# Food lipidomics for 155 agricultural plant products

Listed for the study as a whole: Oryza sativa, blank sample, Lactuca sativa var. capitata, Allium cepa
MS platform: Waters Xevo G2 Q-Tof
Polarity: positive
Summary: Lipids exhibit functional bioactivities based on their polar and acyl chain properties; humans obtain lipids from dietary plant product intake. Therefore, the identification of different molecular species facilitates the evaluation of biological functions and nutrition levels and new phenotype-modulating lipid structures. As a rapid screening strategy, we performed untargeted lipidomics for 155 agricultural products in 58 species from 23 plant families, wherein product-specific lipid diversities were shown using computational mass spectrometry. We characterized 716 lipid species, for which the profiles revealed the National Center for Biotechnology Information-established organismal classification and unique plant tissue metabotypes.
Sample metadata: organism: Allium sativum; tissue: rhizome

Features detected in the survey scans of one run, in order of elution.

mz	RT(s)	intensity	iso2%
392.286	559	3.2e2	-
207.156	559	2.7e2	-
783.546	560	4.6e2	-
183.147	560	4.2e2	-
251.129	560	2.8e2	-
969.867	560	6.3e2	-
714.500	560	5.2e2	-
424.395	560	4.7e2	-
1072.958	560	3.9e2	-
785.516	560	3.2e2	-
876.795	560	2.7e2	-
427.378	561	6.2e2	-
947.800	561	6.1e2	-
690.510	561	4.0e2	-
848.770	561	3.3e2	-
699.604	562	6.4e2	-
708.664	562	4.6e2	-
158.156	562	4.6e2	-
1398.275	562	3.6e2	-
750.696	562	2.4e2	-
970.867	563	9.1e2	-
723.678	563	7.1e2	-
996.870	563	5.3e2	-
111.091	563	3.3e2	-
139.122	563	3.3e2	-
949.815	563	2.3e2	-
722.678	565	8.0e2	-
907.830	565	5.4e2	-
1376.231	565	3.1e2	-
155.122	565	3.1e2	-
199.171	565	2.7e2	-
909.787	566	8.3e2	-
1377.225	566	5.3e2	-
785.501	566	2.9e2	-
125.107	566	2.4e2	-
137.108	566	2.4e2	-
169.128	567	7.0e2	-
1021.919	568	4.4e2	-
1006.868	568	3.2e2	-
715.575	568	3.2e2	-
